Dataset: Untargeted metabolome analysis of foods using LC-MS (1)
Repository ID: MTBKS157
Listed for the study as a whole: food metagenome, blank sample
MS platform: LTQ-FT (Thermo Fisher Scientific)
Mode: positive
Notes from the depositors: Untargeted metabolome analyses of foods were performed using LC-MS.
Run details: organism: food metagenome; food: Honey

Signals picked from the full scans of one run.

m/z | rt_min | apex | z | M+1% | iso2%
424.948 | 9.37 | 2.1e4 | - | - | -
460.371 | 9.40 | 3.4e4 | - | - | -
282.990 | 9.40 | 2.9e4 | - | - | -
1109.759 | 9.40 | 2.2e4 | - | - | -
482.854 | 9.40 | 1.5e4 | - | - | -
471.217 | 9.40 | 1.5e4 | - | - | -
613.841 | 9.43 | 4.7e4 | - | - | -
575.265 | 9.43 | 3.8e4 | - | - | -
424.966 | 9.43 | 3.2e4 | - | - | -
844.081 | 9.43 | 2.4e4 | - | - | -
151.035 | 9.43 | 2.1e4 | - | - | -
197.041 | 9.43 | 1.8e4 | - | - | -
368.302 | 9.43 | 1.6e4 | - | - | -
267.011 | 9.43 | 1.6e4 | - | - | -
552.446 | 9.45 | 5.3e4 | - | - | -
690.570 | 9.45 | 4.0e4 | - | - | -
1104.854 | 9.45 | 3.5e4 | - | - | -
167.012 | 9.45 | 1.5e4 | - | - | -
208.039 | 9.48 | 7.9e4 | - | - | -
424.953 | 9.48 | 6.6e4 | - | - | -
410.951 | 9.48 | 6.4e4 | - | - | -
394.600 | 9.48 | 6.1e4 | - | - | -
613.862 | 9.48 | 5.6e4 | 1 | 39 | -
394.973 | 9.48 | 5.3e4 | - | - | -
502.218 | 9.48 | 5.0e4 | - | - | -
460.365 | 9.48 | 4.7e4 | - | - | -
192.062 | 9.48 | 4.2e4 | - | - | -
920.718 | 9.48 | 4.2e4 | - | - | -
455.416 | 9.48 | 3.0e4 | - | - | -
450.503 | 9.48 | 3.0e4 | - | - | -
197.041 | 9.48 | 3.0e4 | - | - | -
518.960 | 9.48 | 2.8e4 | - | - | -
369.924 | 9.48 | 2.8e4 | - | - | -
613.689 | 9.48 | 2.7e4 | - | - | -
439.931 | 9.48 | 2.5e4 | - | - | -
745.538 | 9.48 | 2.4e4 | - | - | -
382.448 | 9.48 | 1.9e4 | - | - | -
333.447 | 9.48 | 1.9e4 | - | - | -
241.999 | 9.48 | 1.7e4 | - | - | -
385.901 | 9.48 | 1.5e4 | - | - | -
613.829 | 9.51 | 7.1e4 | - | - | -
281.994 | 9.51 | 4.9e4 | - | - | -
257.977 | 9.51 | 4.5e4 | - | - | -
520.336 | 9.51 | 4.3e4 | 2 | 44 | -
483.904 | 9.51 | 4.3e4 | - | - | -
1104.842 | 9.51 | 4.0e4 | - | - | -
192.061 | 9.51 | 3.9e4 | - | - | -
368.297 | 9.51 | 3.2e4 | - | - | -
516.972 | 9.51 | 3.0e4 | 2 | 66 | -
439.932 | 9.51 | 2.6e4 | - | - | -
516.848 | 9.51 | 2.5e4 | - | - | -
519.584 | 9.51 | 2.4e4 | 2 | 83 | -
520.395 | 9.51 | 2.3e4 | - | - | -
616.845 | 9.51 | 2.3e4 | - | - | -
448.538 | 9.51 | 2.3e4 | - | - | -
563.537 | 9.51 | 2.2e4 | - | - | -
556.871 | 9.51 | 2.1e4 | - | - | -
467.927 | 9.51 | 2.1e4 | - | - | -
480.169 | 9.51 | 2.0e4 | - | - | -
638.038 | 9.51 | 2.0e4 | - | - | -
517.219 | 9.51 | 1.9e4 | - | - | -
569.890 | 9.51 | 1.8e4 | - | - | -
563.832 | 9.54 | 7.8e4 | - | - | -
560.320 | 9.54 | 7.7e4 | - | - | -
1122.354 | 9.54 | 7.6e4 | - | - | -
1124.107 | 9.54 | 7.5e4 | - | - | -
499.882 | 9.54 | 7.3e4 | - | - | -
424.959 | 9.54 | 6.2e4 | - | - | -
560.756 | 9.54 | 5.7e4 | - | - | -
846.066 | 9.54 | 5.5e4 | 1 | 74 | -
483.070 | 9.54 | 5.4e4 | - | - | -
562.070 | 9.54 | 5.3e4 | - | - | -
1343.875 | 9.54 | 5.3e4 | - | - | -
1348.911 | 9.54 | 5.1e4 | - | - | -
1353.988 | 9.54 | 5.0e4 | - | - | -
480.490 | 9.54 | 4.9e4 | - | - | -
1129.399 | 9.54 | 3.6e4 | - | - | -
629.839 | 9.54 | 3.6e4 | - | - | -
845.073 | 9.54 | 3.5e4 | - | - | -
480.703 | 9.54 | 3.0e4 | - | - | -
463.405 | 9.54 | 3.0e4 | - | - | -
840.140 | 9.54 | 3.0e4 | - | - | -
426.928 | 9.54 | 2.8e4 | - | - | -
390.437 | 9.54 | 2.7e4 | - | - | -
562.510 | 9.54 | 2.4e4 | - | - | -
953.743 | 9.54 | 2.2e4 | - | - | -
609.531 | 9.54 | 2.2e4 | - | - | -
563.243 | 9.54 | 2.0e4 | - | - | -
239.966 | 9.54 | 2.0e4 | - | - | -
371.957 | 9.54 | 1.9e4 | - | - | -
273.954 | 9.54 | 1.8e4 | - | - | -
281.993 | 9.54 | 1.7e4 | - | - | -
127.331 | 9.54 | 1.7e4 | - | - | -
512.407 | 9.54 | 1.6e4 | - | - | -
368.304 | 9.54 | 1.4e4 | - | - | -
1120.607 | 9.57 | 8.0e4 | - | - | -
747.086 | 9.57 | 7.9e4 | - | - | -
748.640 | 9.57 | 7.8e4 | - | - | -
1127.630 | 9.57 | 7.6e4 | - | - | -
677.018 | 9.57 | 6.7e4 | - | - | -
675.747 | 9.57 | 5.8e4 | - | - | -
674.480 | 9.57 | 5.6e4 | - | - | -
1125.866 | 9.57 | 5.6e4 | - | - | -
615.789 | 9.57 | 5.5e4 | - | - | -
841.122 | 9.57 | 5.4e4 | - | - | -
481.132 | 9.57 | 5.0e4 | - | - | -
518.835 | 9.57 | 4.6e4 | - | - | -
671.961 | 9.57 | 4.5e4 | - | - | -
394.589 | 9.57 | 4.4e4 | - | - | -
520.712 | 9.57 | 4.3e4 | - | - | -
519.209 | 9.57 | 4.2e4 | 2 | 80 | -
520.461 | 9.57 | 4.2e4 | 2 | 51 | -
966.115 | 9.57 | 4.1e4 | - | - | -
610.565 | 9.57 | 3.9e4 | - | - | -
426.928 | 9.57 | 3.9e4 | - | - | -
482.099 | 9.57 | 3.6e4 | - | - | -
518.461 | 9.57 | 3.6e4 | - | - | -
424.942 | 9.57 | 3.6e4 | - | - | -
517.343 | 9.57 | 3.6e4 | - | - | -
611.602 | 9.57 | 3.5e4 | - | - | -
515.859 | 9.57 | 3.4e4 | - | - | -
517.964 | 9.57 | 3.3e4 | - | - | -
751.768 | 9.57 | 3.3e4 | - | - | -
167.013 | 9.57 | 3.3e4 | - | - | -
447.428 | 9.57 | 3.2e4 | 2 | 84 | -
448.425 | 9.57 | 3.0e4 | - | - | -
518.711 | 9.57 | 2.9e4 | - | - | -
479.849 | 9.57 | 2.9e4 | - | - | -
266.016 | 9.57 | 2.8e4 | - | - | -
750.984 | 9.57 | 2.8e4 | - | - | -
450.786 | 9.57 | 2.7e4 | - | - | -
460.352 | 9.57 | 2.7e4 | - | - | -
483.719 | 9.57 | 2.7e4 | - | - | -
957.122 | 9.57 | 2.6e4 | - | - | -
518.088 | 9.57 | 2.5e4 | 2 | 75 | -
559.884 | 9.57 | 2.4e4 | - | - | -
368.287 | 9.57 | 2.4e4 | - | - | -
611.949 | 9.57 | 2.4e4 | - | - | -
1118.864 | 9.57 | 2.3e4 | - | - | -
480.811 | 9.57 | 2.2e4 | - | - | -
518.337 | 9.57 | 2.2e4 | - | - | -
564.717 | 9.57 | 2.2e4 | - | - | -
747.862 | 9.57 | 2.2e4 | - | - | -
670.708 | 9.57 | 2.1e4 | - | - | -
167.012 | 9.57 | 2.0e4 | - | - | -
612.296 | 9.57 | 1.9e4 | - | - | -
471.218 | 9.57 | 1.9e4 | - | - | -
481.991 | 9.57 | 1.8e4 | - | - | -
197.040 | 9.57 | 1.7e4 | - | - | -
839.161 | 9.60 | 4.6e4 | - | - | -
455.416 | 9.60 | 3.7e4 | - | - | -
368.292 | 9.60 | 3.7e4 | - | - | -
516.230 | 9.60 | 3.1e4 | - | - | -
561.631 | 9.60 | 2.7e4 | - | - | -
481.776 | 9.60 | 2.7e4 | - | - | -
565.604 | 9.60 | 2.6e4 | - | - | -
837.208 | 9.60 | 2.6e4 | - | - | -
559.014 | 9.60 | 2.5e4 | - | - | -
422.794 | 9.60 | 2.3e4 | - | - | -
960.955 | 9.60 | 2.2e4 | - | - | -
676.595 | 9.60 | 1.9e4 | - | - | -
597.884 | 9.60 | 1.9e4 | - | - | -
448.258 | 9.60 | 1.9e4 | - | - | -
449.378 | 9.60 | 1.8e4 | - | - | -
311.946 | 9.60 | 1.8e4 | - | - | -
266.015 | 9.60 | 1.7e4 | - | - | -
151.035 | 9.60 | 1.6e4 | - | - | -
213.017 | 9.63 | 5.7e4 | - | - | -
368.286 | 9.63 | 1.3e4 | - | - | -
552.441 | 9.65 | 3.8e4 | - | - | -
690.519 | 9.68 | 6.0e4 | - | - | -
789.159 | 9.68 | 4.4e4 | - | - | -
613.844 | 9.74 | 1.8e4 | - | - | -
330.152 | 9.80 | 1.5e4 | 2 | 22 | -
497.245 | 9.83 | 1.5e4 | - | - | -
375.672 | 9.87 | 1.3e4 | 2 | 37 | -
990.349 | 9.93 | 4.4e4 | 1 | 46 | 17
828.297 | 9.95 | 7.1e4 | 1 | 34 | 11
375.672 | 9.95 | 1.6e4 | 2 | 30 | -
666.244 | 9.99 | 3.7e4 | 1 | 26 | -
227.983 | 9.99 | 1.4e4 | - | - | -
199.988 | 9.99 | 1.3e4 | - | - | -
613.864 | 10.01 | 1.8e4 | - | - | -
1163.354 | 10.01 | 1.3e4 | 2 | 77 | -
1225.408 | 10.04 | 2.1e4 | 2 | 101 | -
1135.877 | 10.04 | 1.8e4 | - | - | -
1054.349 | 10.07 | 2.0e4 | 2 | 96 | -
236.112 | 10.07 | 1.9e4 | - | - | -
317.139 | 10.07 | 1.7e4 | - | - | -
345.202 | 10.07 | 1.4e4 | - | - | -
634.184 | 10.12 | 2.2e4 | 2 | 44 | -
296.153 | 10.12 | 1.9e4 | - | - | -
789.186 | 10.12 | 1.8e4 | - | - | -
1144.382 | 10.12 | 1.7e4 | 2 | 140 | -
1379.485 | 10.16 | 2.4e4 | 1 | 88 | -
458.249 | 10.16 | 1.6e4 | - | - | -
619.255 | 10.19 | 7.6e4 | 1 | 21 | -
690.550 | 10.19 | 3.3e4 | - | - | -
147.112 | 10.19 | 2.7e4 | - | - | -
345.202 | 10.19 | 2.5e4 | - | - | -
617.323 | 10.23 | 6.7e4 | 1 | 26 | -
1298.460 | 10.23 | 6.6e4 | 2 | 115 | -
603.308 | 10.23 | 5.7e4 | 1 | 27 | -
779.376 | 10.23 | 3.8e4 | 1 | 32 | -
765.360 | 10.23 | 3.1e4 | 1 | 27 | -
941.429 | 10.23 | 2.7e4 | - | - | -
1291.453 | 10.23 | 2.6e4 | 2 | 97 | -
1179.463 | 10.23 | 2.3e4 | 2 | 127 | -
471.209 | 10.23 | 2.1e4 | - | - | -
927.414 | 10.23 | 1.7e4 | - | - | -
147.113 | 10.23 | 1.4e4 | - | - | -
789.200 | 10.27 | 2.7e4 | - | - | -
1379.987 | 10.27 | 2.7e4 | - | - | -
424.964 | 10.27 | 2.0e4 | - | - | -
394.612 | 10.27 | 1.8e4 | - | - | -
920.729 | 10.27 | 1.8e4 | - | - | -
1064.358 | 10.27 | 1.5e4 | - | - | -
502.230 | 10.27 | 1.4e4 | - | - | -
277.139 | 10.27 | 1.4e4 | - | - | -
642.235 | 10.30 | 4.6e4 | 1 | 32 | -
291.155 | 10.30 | 2.8e4 | - | - | -
1106.411 | 10.30 | 1.8e4 | 2 | 78 | -
453.208 | 10.30 | 1.5e4 | - | - | -
973.825 | 10.34 | 2.1e4 | - | - | -
394.594 | 10.34 | 1.8e4 | - | - | -
1091.317 | 10.34 | 1.4e4 | - | - | -
982.329 | 10.36 | 5.0e4 | 2 | 72 | -
1210.427 | 10.36 | 4.1e4 | 2 | 100 | -
1009.289 | 10.36 | 2.5e4 | 2 | 83 | -
488.179 | 10.36 | 2.0e4 | - | - | -
1090.315 | 10.36 | 1.9e4 | 2 | 96 | -
901.303 | 10.39 | 5.1e4 | 2 | 79 | -
326.127 | 10.39 | 4.2e4 | - | - | -
613.799 | 10.39 | 4.2e4 | - | - | -
973.324 | 10.39 | 4.1e4 | - | - | -
886.320 | 10.39 | 3.5e4 | 2 | 93 | -
1063.355 | 10.39 | 3.3e4 | 2 | 78 | -
928.262 | 10.39 | 3.1e4 | 2 | 93 | -
1380.997 | 10.39 | 2.4e4 | - | - | -
394.589 | 10.39 | 2.3e4 | - | - | -
424.943 | 10.39 | 2.3e4 | - | - | -
460.356 | 10.39 | 1.9e4 | - | - | -
502.203 | 10.39 | 1.7e4 | - | - | -
1136.344 | 10.39 | 1.6e4 | 2 | 95 | -
612.272 | 10.39 | 1.5e4 | - | - | -
820.275 | 10.39 | 1.4e4 | 2 | 56 | -
913.842 | 10.39 | 1.4e4 | - | - | -
788.341 | 10.39 | 1.4e4 | - | - | -
613.808 | 10.42 | 3.4e4 | - | - | -
1059.864 | 10.42 | 3.4e4 | 1 | 34 | -
892.298 | 10.42 | 3.3e4 | 2 | 66 | -
626.287 | 10.42 | 3.1e4 | - | - | -
1001.306 | 10.42 | 3.0e4 | 2 | 67 | -
811.270 | 10.42 | 3.0e4 | - | - | -
974.311 | 10.42 | 2.7e4 | 2 | 72 | -
1140.889 | 10.42 | 2.1e4 | 2 | 112 | -
1060.366 | 10.42 | 2.0e4 | - | - | -
927.758 | 10.42 | 1.3e4 | - | - | -
847.235 | 10.45 | 2.9e4 | 2 | 68 | -
907.332 | 10.45 | 2.7e4 | 2 | 70 | -
1135.377 | 10.45 | 2.6e4 | - | - | -
1297.429 | 10.45 | 2.5e4 | - | - | -
1459.485 | 10.45 | 2.3e4 | 1 | 64 | -
912.293 | 10.45 | 2.2e4 | 2 | 68 | -
1477.493 | 10.45 | 2.1e4 | 1 | 54 | -
504.192 | 10.45 | 2.0e4 | - | - | -
394.598 | 10.45 | 1.9e4 | - | - | -
499.224 | 10.45 | 1.9e4 | - | - | -
1150.413 | 10.45 | 1.4e4 | 2 | 86 | -
920.279 | 10.49 | 3.7e4 | 2 | 85 | -
1069.385 | 10.49 | 3.2e4 | 2 | 78 | -
988.360 | 10.49 | 2.7e4 | 2 | 91 | -
552.429 | 10.49 | 2.2e4 | - | - | -
1082.332 | 10.49 | 1.8e4 | 2 | 108 | -
731.277 | 10.49 | 1.7e4 | 2 | 74 | -
839.249 | 10.49 | 1.6e4 | - | - | -
826.305 | 10.49 | 1.4e4 | 2 | 64 | -
993.320 | 10.49 | 1.4e4 | - | - | -
1012.299 | 10.52 | 5.7e4 | 2 | 98 | -
1093.325 | 10.52 | 2.7e4 | 2 | 91 | -
850.245 | 10.52 | 2.5e4 | 2 | 85 | -
923.285 | 10.52 | 2.5e4 | 2 | 86 | -
337.172 | 10.52 | 2.1e4 | - | - | -
1004.310 | 10.52 | 1.7e4 | 2 | 103 | -
931.272 | 10.56 | 7.8e4 | 2 | 69 | -
939.259 | 10.56 | 5.6e4 | 2 | 75 | -
1020.285 | 10.56 | 5.6e4 | 2 | 74 | -
356.085 | 10.56 | 3.4e4 | - | - | -
1315.441 | 10.56 | 2.9e4 | 1 | 40 | -
347.121 | 10.56 | 2.3e4 | - | - | -
1101.310 | 10.56 | 2.2e4 | 2 | 79 | -
690.564 | 10.59 | 4.2e4 | - | - | -
613.836 | 10.59 | 3.9e4 | - | - | -
789.213 | 10.59 | 3.0e4 | - | - | -
552.454 | 10.59 | 2.6e4 | - | - | -
1499.474 | 10.59 | 2.2e4 | - | - | -
920.747 | 10.59 | 1.9e4 | - | - | -
424.970 | 10.59 | 1.7e4 | - | - | -
892.226 | 10.59 | 1.5e4 | 2 | 68 | -
858.232 | 10.63 | 2.4e4 | 2 | 88 | -
973.252 | 10.63 | 2.1e4 | 2 | 68 | -
690.580 | 10.63 | 1.5e4 | - | - | -
981.240 | 10.63 | 1.5e4 | - | - | -
965.263 | 10.63 | 1.3e4 | 2 | 92 | -
900.211 | 10.66 | 2.1e4 | - | - | -
942.194 | 10.66 | 1.4e4 | - | - | -
778.639 | 10.69 | 2.8e4 | - | - | -
1052.162 | 10.69 | 1.6e4 | - | - | -
1015.232 | 10.69 | 1.5e4 | 2 | 109 | -
562.797 | 10.69 | 1.5e4 | - | - | -
934.207 | 10.69 | 1.4e4 | 2 | 97 | -
832.653 | 10.71 | 2.6e4 | - | - | -
898.643 | 10.71 | 2.2e4 | - | - | -
730.719 | 10.71 | 2.0e4 | - | - | -
258.898 | 10.71 | 1.7e4 | - | - | -
190.912 | 10.71 | 1.6e4 | - | - | -
376.806 | 10.71 | 1.6e4 | - | - | -
976.687 | 10.71 | 1.6e4 | - | - | -
982.605 | 10.71 | 1.4e4 | - | - | -
1066.565 | 10.71 | 1.4e4 | - | - | -
662.732 | 10.74 | 4.7e4 | - | - | -
690.523 | 10.74 | 3.7e4 | - | - | -
578.771 | 10.74 | 3.1e4 | - | - | -
916.615 | 10.74 | 2.5e4 | - | - | -
646.758 | 10.74 | 2.1e4 | - | - | -
258.899 | 10.74 | 1.7e4 | - | - | -
900.641 | 10.74 | 1.6e4 | - | - | -
1103.131 | 10.74 | 1.5e4 | - | - | -
929.155 | 10.74 | 1.3e4 | - | - | -
830.655 | 10.77 | 4.8e4 | - | - | -
746.694 | 10.77 | 4.2e4 | - | - | -
998.578 | 10.77 | 3.7e4 | - | - | -
789.163 | 10.77 | 2.7e4 | - | - | -
748.691 | 10.77 | 2.2e4 | - | - | -
814.681 | 10.77 | 2.0e4 | - | - | -
494.809 | 10.77 | 2.0e4 | - | - | -
428.820 | 10.77 | 1.7e4 | - | - | -
1018.168 | 10.77 | 1.5e4 | 2 | 93 | -
1109.608 | 10.77 | 1.5e4 | - | - | -
1099.694 | 10.77 | 1.4e4 | - | - | -
410.848 | 10.77 | 1.4e4 | - | - | -
981.741 | 10.77 | 1.3e4 | - | - | -
612.717 | 10.80 | 7.0e4 | - | - | -
914.617 | 10.80 | 4.5e4 | - | - | -
426.822 | 10.80 | 4.2e4 | - | - | -
1000.576 | 10.80 | 3.4e4 | - | - | -
444.794 | 10.80 | 3.2e4 | - | - | -
512.782 | 10.80 | 3.0e4 | - | - | -
1259.332 | 10.80 | 2.8e4 | 1 | 38 | -
342.861 | 10.80 | 2.8e4 | - | - | -
920.708 | 10.80 | 2.5e4 | - | - | -
502.218 | 10.80 | 2.2e4 | - | - | -
979.121 | 10.80 | 2.0e4 | - | - | -
698.674 | 10.80 | 1.9e4 | - | - | -
664.730 | 10.80 | 1.9e4 | - | - | -
686.693 | 10.80 | 1.8e4 | - | - | -
1084.539 | 10.80 | 1.7e4 | - | - | -
1168.499 | 10.80 | 1.6e4 | - | - | -
276.871 | 10.80 | 1.5e4 | - | - | -
971.136 | 10.80 | 1.4e4 | - | - | -
939.578 | 10.80 | 1.3e4 | - | - | -
846.629 | 10.83 | 7.6e4 | 1 | 25 | 63
358.834 | 10.83 | 7.5e4 | - | - | -
510.783 | 10.83 | 7.2e4 | - | - | -
613.818 | 10.83 | 6.0e4 | - | - | -
292.845 | 10.83 | 3.6e4 | - | - | -
394.603 | 10.83 | 3.5e4 | - | - | -
771.653 | 10.83 | 2.5e4 | 1 | 55 | -
1104.851 | 10.83 | 2.3e4 | - | - | -
813.635 | 10.83 | 2.2e4 | - | - | -
898.596 | 10.83 | 1.9e4 | - | - | -
1021.606 | 10.83 | 1.9e4 | 2 | 86 | -
368.296 | 10.83 | 1.5e4 | - | - | -
889.608 | 10.83 | 1.5e4 | 1 | 85 | -
901.030 | 10.83 | 1.5e4 | - | - | -
805.644 | 10.83 | 1.4e4 | - | - | -
949.565 | 10.83 | 1.4e4 | - | - | -
930.591 | 10.86 | 7.4e4 | 1 | 22 | 69
274.873 | 10.86 | 6.8e4 | - | - | -
1016.551 | 10.86 | 5.6e4 | 1 | 28 | 24
1014.552 | 10.86 | 4.5e4 | 1 | 39 | -
552.437 | 10.86 | 4.0e4 | - | - | -
596.743 | 10.86 | 3.7e4 | - | - | -
1100.513 | 10.86 | 3.3e4 | - | - | -
424.952 | 10.86 | 3.2e4 | - | - | -
1098.514 | 10.86 | 3.2e4 | - | - | -
729.672 | 10.86 | 3.1e4 | 1 | 47 | -
1063.084 | 10.86 | 2.7e4 | 1 | 67 | -
1082.540 | 10.86 | 2.5e4 | - | - | -
736.660 | 10.86 | 2.3e4 | - | - | -
855.615 | 10.86 | 2.2e4 | 1 | 74 | -
829.608 | 10.86 | 2.1e4 | - | - | -
687.692 | 10.86 | 2.1e4 | - | - | -
728.673 | 10.86 | 2.1e4 | - | - | -
821.620 | 10.86 | 2.1e4 | - | - | -
1034.521 | 10.86 | 2.0e4 | - | - | -
614.715 | 10.86 | 1.6e4 | - | - | -
943.010 | 10.86 | 1.5e4 | - | - | -
934.587 | 10.86 | 1.4e4 | - | - | -
1068.135 | 10.86 | 1.4e4 | - | - | -
